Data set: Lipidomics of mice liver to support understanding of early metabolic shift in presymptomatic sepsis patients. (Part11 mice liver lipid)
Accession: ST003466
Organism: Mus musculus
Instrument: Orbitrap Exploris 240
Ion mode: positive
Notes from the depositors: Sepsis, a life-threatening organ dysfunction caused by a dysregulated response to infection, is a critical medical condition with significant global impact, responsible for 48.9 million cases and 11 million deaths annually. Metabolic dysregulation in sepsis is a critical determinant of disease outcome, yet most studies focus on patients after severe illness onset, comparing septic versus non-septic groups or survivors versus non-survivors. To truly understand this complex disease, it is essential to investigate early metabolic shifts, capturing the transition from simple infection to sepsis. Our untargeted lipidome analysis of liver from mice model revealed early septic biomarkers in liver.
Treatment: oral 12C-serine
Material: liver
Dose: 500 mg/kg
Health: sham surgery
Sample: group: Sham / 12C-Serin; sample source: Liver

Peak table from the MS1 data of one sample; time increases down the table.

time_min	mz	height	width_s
16.52	883.715	3.2e5	5
16.52	857.699	1.1e5	5
16.53	862.786	9.2e5	5
16.53	867.741	6.5e5	5
16.53	866.817	3.6e5	7
16.53	953.836	3.5e5	9
16.53	836.770	3.5e5	6
16.53	919.851	3.4e5	5
16.53	841.726	2.5e5	5
16.53	831.684	2.0e5	5
16.54	957.790	2.7e5	8
16.54	973.763	1.9e5	7
16.55	888.802	1.2e6	5
16.55	893.757	7.7e5	5
16.55	909.731	4.2e5	5
16.55	1008.895	2.0e5	9
16.55	687.548	1.9e5	4
16.55	671.574	1.4e5	4
16.56	914.816	4.3e5	5
16.56	919.773	2.2e5	5
16.56	935.746	1.4e5	5
16.58	665.499	1.3e5	12
16.58	686.440	1.1e5	11
16.64	752.561	2.2e5	9
16.65	781.579	2.4e5	5
16.65	774.564	2.1e5	9
16.65	820.599	1.9e5	6
16.65	624.138	1.6e5	3
16.66	891.816	2.3e5	5
16.66	966.732	2.2e5	4
16.66	759.231	2.0e5	8
16.66	643.484	2.0e5	7
16.66	789.578	2.0e5	5
16.66	476.306	1.9e5	9
16.66	782.580	1.9e5	5
16.66	848.516	1.9e5	88
16.66	614.484	1.8e5	274
16.66	939.713	1.7e5	5
16.66	533.280	1.4e5	270
16.66	702.014	1.4e5	4
16.66	701.860	1.4e5	8
16.66	424.897	1.3e5	109
16.66	521.328	1.3e5	24
16.66	811.602	1.2e5	7
16.66	869.146	1.2e5	13
16.66	730.535	1.1e5	10
16.67	845.699	2.8e5	5
16.67	600.468	2.2e5	11
16.67	432.280	2.1e5	64
16.67	694.520	2.1e5	7
16.67	227.448	1.8e5	4
16.67	609.380	1.8e5	5
16.67	786.910	1.6e5	5
16.67	758.666	1.5e5	8
16.67	740.220	1.5e5	7
16.67	766.561	1.5e5	4
16.67	965.721	1.4e5	6
16.67	414.868	1.4e5	45
16.67	933.696	1.3e5	8
16.67	759.678	1.3e5	8
16.67	936.568	1.3e5	26
16.67	656.401	1.2e5	12
16.67	418.880	1.2e5	5
16.67	549.416	1.2e5	8
16.67	596.223	1.1e5	10
16.67	898.674	1.1e5	9
16.68	880.831	1.1e6	5
16.68	829.725	8.0e5	5
16.68	917.827	4.8e5	6
16.68	866.818	4.7e5	5
16.68	203.086	3.0e5	6
16.68	691.508	2.0e5	3
16.68	992.742	1.9e5	12
16.68	584.473	1.6e5	20
16.68	520.333	1.5e5	11
16.68	658.511	1.4e5	8
16.68	777.576	1.4e5	7
16.68	762.557	1.3e5	6
16.68	564.359	1.3e5	7
16.68	797.928	1.2e5	14
16.68	628.384	1.1e5	10
16.68	711.394	1.1e5	5
16.68	543.842	1.1e5	8
16.69	949.759	7.9e5	5
16.69	970.879	6.7e5	4
16.69	956.863	5.1e5	5
16.69	868.645	2.3e5	6
16.69	473.377	1.7e5	6
16.69	565.354	1.5e5	9
16.69	554.176	1.4e5	7
16.69	499.314	1.4e5	8
16.69	557.349	1.3e5	3
16.69	578.437	1.2e5	11
16.69	487.393	1.2e5	5
16.71	933.789	1.2e6	5
16.71	943.843	2.5e5	7
16.71	716.521	2.1e5	3
16.71	753.555	1.7e5	4
16.71	356.909	1.4e5	101
16.72	955.850	2.8e5	4
16.72	753.063	1.5e5	44
16.72	1010.911	1.2e5	4
16.73	959.807	1.1e5	5
16.74	731.536	1.1e5	26
16.80	895.772	2.2e5	5
16.80	843.741	2.0e5	7
16.80	911.746	1.3e5	4
16.80	869.757	1.2e5	5
16.82	921.788	1.5e5	5
16.83	946.880	3.4e5	5
16.83	890.816	3.3e5	6
16.83	838.785	3.2e5	9
16.83	895.852	2.3e5	6
16.83	916.829	2.2e5	5
16.83	920.863	2.0e5	5
16.83	864.800	2.0e5	6
16.85	278.893	2.0e5	94
16.86	680.633	7.9e5	4
16.86	1354.251	6.2e5	5
16.86	1337.265	3.6e5	4
16.86	1332.322	3.2e5	3
16.86	680.479	3.0e5	205
16.86	1026.995	2.5e5	3
16.86	1326.277	2.3e5	3
16.86	1316.295	1.6e5	3
16.86	703.709	1.4e5	4
16.87	696.608	3.7e5	5
16.87	548.504	3.2e5	272
16.87	1331.233	2.4e5	4
16.93	986.911	4.7e5	5
16.94	960.895	1.0e6	5
16.94	909.788	1.0e6	5
16.94	930.848	9.1e5	5
16.94	925.762	5.3e5	5
16.94	935.804	5.1e5	6
16.94	946.880	4.0e5	5
16.94	951.777	2.9e5	5
16.94	920.864	2.2e5	5
16.94	972.895	2.0e5	5
16.95	878.817	1.1e6	5
16.95	883.773	6.8e5	4
16.95	934.879	6.6e5	5
16.95	908.864	4.3e5	5
16.95	899.746	3.5e5	4
16.95	956.863	2.0e5	5
16.95	961.821	1.1e5	4
16.96	852.801	6.6e5	5
16.96	857.757	4.5e5	5
16.96	873.731	2.0e5	5
17.07	866.818	1.4e5	8
17.11	745.547	1.2e5	9
17.19	932.864	1.4e5	6
17.20	885.788	2.8e5	5
17.20	906.848	1.7e5	5
17.20	922.880	1.3e5	5
17.21	880.832	4.5e5	5
17.21	936.896	2.9e5	5
17.21	901.762	1.3e5	5
17.32	790.589	1.2e5	40
17.43	964.926	2.0e5	5
17.44	908.864	2.9e5	5
17.44	913.820	1.7e5	5
17.66	936.894	1.5e5	7
17.67	992.959	1.2e5	7
18.01	1264.191	1.3e5	3
18.36	760.226	1.1e5	38
18.60	759.901	1.1e5	21
18.66	772.568	1.2e5	18
18.67	731.535	1.2e5	52
18.76	745.548	1.4e5	3
18.80	837.291	1.1e5	31
18.97	757.555	1.2e5	36
18.99	372.244	1.6e5	202
19.03	798.594	1.6e5	4
19.13	836.623	1.1e5	20
19.14	743.545	1.1e5	29
19.15	777.574	1.4e5	14
19.16	277.910	1.6e5	160
19.22	338.342	2.1e5	270
19.22	691.506	1.1e5	15
19.25	927.189	1.2e5	48
19.36	743.545	1.6e5	5
19.39	549.507	1.4e5	185
19.39	762.560	1.2e5	10
19.45	894.999	1.1e5	32
19.54	739.886	1.1e5	36
19.59	984.727	1.2e5	87
19.71	778.583	1.1e5	14
19.82	371.241	6.9e5	248
19.84	228.105	8.8e5	183
19.86	803.589	1.2e5	33
20.05	810.603	1.7e5	47
20.05	470.369	1.6e5	274
20.05	615.488	1.3e5	10
20.06	1006.720	1.4e5	256
20.07	798.596	1.4e5	43
20.07	743.545	1.1e5	26
20.11	839.624	1.7e5	26
20.13	229.109	1.2e5	142
20.19	294.939	2.2e5	178
